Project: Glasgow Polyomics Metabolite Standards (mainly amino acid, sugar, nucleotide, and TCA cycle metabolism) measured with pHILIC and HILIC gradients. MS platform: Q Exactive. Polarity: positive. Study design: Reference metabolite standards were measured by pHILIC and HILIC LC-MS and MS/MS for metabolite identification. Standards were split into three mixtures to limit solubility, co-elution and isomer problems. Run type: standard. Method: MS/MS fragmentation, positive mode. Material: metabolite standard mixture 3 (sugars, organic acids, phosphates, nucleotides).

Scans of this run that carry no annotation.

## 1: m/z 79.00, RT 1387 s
main peaks (> 20 %) at m/z 61.0109 63.9979.
other peaks (≤ 20 %) at m/z 62.0187 62.9901.

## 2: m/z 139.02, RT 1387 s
main peaks (> 20 %) at m/z 56.9651 63.9979 79.0212.
other peaks (≤ 20 %) at m/z 55.0546 61.0109 61.0399 83.0492.

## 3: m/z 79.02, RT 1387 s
main peaks (> 20 %) at m/z 61.0109 63.9979 79.0212.
other peaks (≤ 20 %) at m/z 62.0187 62.9901.

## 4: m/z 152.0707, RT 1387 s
main peaks (> 20 %) at m/z 53.0390 79.0542 106.0652 107.0492 110.0601 135.0441 152.0707.
other peaks (≤ 20 %) at m/z 65.0387 81.0335 134.0601.

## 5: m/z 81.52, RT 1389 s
main peaks (> 20 %) at m/z 63.0067 65.9937.
other peaks (≤ 20 %) at m/z 64.0145 64.9859.

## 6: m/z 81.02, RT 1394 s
main peaks (> 20 %) at m/z 63.0067 65.9937 81.0170.
other peaks (≤ 20 %) at m/z 64.0145 64.9859.

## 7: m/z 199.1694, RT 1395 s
main peaks (> 20 %) at m/z 69.0700 111.1169.
other peaks (≤ 20 %) at m/z 53.0026 55.0546 71.0493 83.0855.

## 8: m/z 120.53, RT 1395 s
main peaks (> 20 %) at m/z 63.9980 79.0212.
other peaks (≤ 20 %) at m/z 56.9651 61.0109 62.0187 62.9902 80.0207 80.0246.

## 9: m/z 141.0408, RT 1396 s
main peaks (> 20 %) at m/z 56.9651 62.9901 63.9979 79.0212.
other peaks (≤ 20 %) at m/z 74.9753 81.0171 86.0035 95.0088 95.0603 98.9841.

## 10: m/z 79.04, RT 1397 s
main peaks (> 20 %) at m/z 61.0109 63.9979.
other peaks (≤ 20 %) at m/z 62.0187 62.9901.

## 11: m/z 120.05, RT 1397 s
main peaks (> 20 %) at m/z 63.9979 79.0212.
other peaks (≤ 20 %) at m/z 61.0109 62.0187 62.9902.

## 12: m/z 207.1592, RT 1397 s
main peaks (> 20 %) at m/z 55.0546 57.0702 89.0597.
other peaks (≤ 20 %) at m/z 53.0026 83.0855 101.0962 107.0704 109.0286 130.0865 133.0860.

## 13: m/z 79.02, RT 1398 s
main peaks (> 20 %) at m/z 61.0109 63.9979 79.0212.
other peaks (≤ 20 %) at m/z 62.0187 62.9901.

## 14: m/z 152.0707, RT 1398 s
main peaks (> 20 %) at m/z 53.0390 79.0543 106.0652 107.0492 110.0601 135.0441 152.0707.
other peaks (≤ 20 %) at m/z 65.0388 81.0335 134.0601.

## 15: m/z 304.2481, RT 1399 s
main peaks (> 20 %) at m/z 69.0700 111.1169.
other peaks (≤ 20 %) at m/z 53.0026 55.0546 71.0492 91.0542.

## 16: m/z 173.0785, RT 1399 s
main peaks (> 20 %) at m/z 173.0786.
other peaks (≤ 20 %) at m/z 67.0543 71.0490 86.0963 90.9032 98.9839 141.1482 152.0911 153.8184 158.9417.

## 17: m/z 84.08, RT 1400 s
main peaks (> 20 %) at m/z 53.0026 56.0499 84.0809.
other peaks (≤ 20 %) at m/z 53.9979 55.0545.

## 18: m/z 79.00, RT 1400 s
main peaks (> 20 %) at m/z 61.0109 63.9979.
other peaks (≤ 20 %) at m/z 62.0187 62.9902.

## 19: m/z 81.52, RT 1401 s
main peaks (> 20 %) at m/z 63.0067 65.9937.
other peaks (≤ 20 %) at m/z 64.0145 64.9859.

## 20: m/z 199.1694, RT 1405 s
main peaks (> 20 %) at m/z 69.0700 111.1169.
other peaks (≤ 20 %) at m/z 53.0026 55.0546 57.0703 71.0492 83.0855.

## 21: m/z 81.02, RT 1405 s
main peaks (> 20 %) at m/z 63.0067 65.9937 81.0171.
other peaks (≤ 20 %) at m/z 64.0145 64.9859.

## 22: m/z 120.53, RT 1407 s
main peaks (> 20 %) at m/z 63.9980 79.0213.
other peaks (≤ 20 %) at m/z 56.9651 61.0109 62.0187 62.9902 80.0208 80.0246 95.0089.

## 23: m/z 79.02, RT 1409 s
main peaks (> 20 %) at m/z 61.0109 63.9979 79.0212.
other peaks (≤ 20 %) at m/z 62.0187 62.9902.

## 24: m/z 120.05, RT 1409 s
main peaks (> 20 %) at m/z 63.9979 79.0212.
other peaks (≤ 20 %) at m/z 61.0109 62.0187 62.9901.

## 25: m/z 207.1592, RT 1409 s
main peaks (> 20 %) at m/z 55.0546 57.0702 89.0598.
other peaks (≤ 20 %) at m/z 53.0026 83.0855 101.0961 107.0703 133.0859.

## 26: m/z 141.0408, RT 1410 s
main peaks (> 20 %) at m/z 56.9651 62.9901 63.9979.
other peaks (≤ 20 %) at m/z 74.9753 79.0212 81.0170 86.0035 95.0089 95.0604 98.9842.

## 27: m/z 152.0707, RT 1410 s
main peaks (> 20 %) at m/z 79.0542 106.0652 107.0492 110.0601 135.0440 152.0706.
other peaks (≤ 20 %) at m/z 53.0390 65.0388 81.0335 134.0600.

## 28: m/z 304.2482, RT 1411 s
main peaks (> 20 %) at m/z 69.0700 111.1169.
other peaks (≤ 20 %) at m/z 53.0026 55.0546 91.0544.

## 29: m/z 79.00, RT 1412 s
main peaks (> 20 %) at m/z 61.0109 63.9979.
other peaks (≤ 20 %) at m/z 62.0187 62.9902.

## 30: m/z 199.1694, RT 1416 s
main peaks (> 20 %) at m/z 69.0700 111.1169.
other peaks (≤ 20 %) at m/z 53.0026 55.0546 57.0702 71.0493 83.0856.
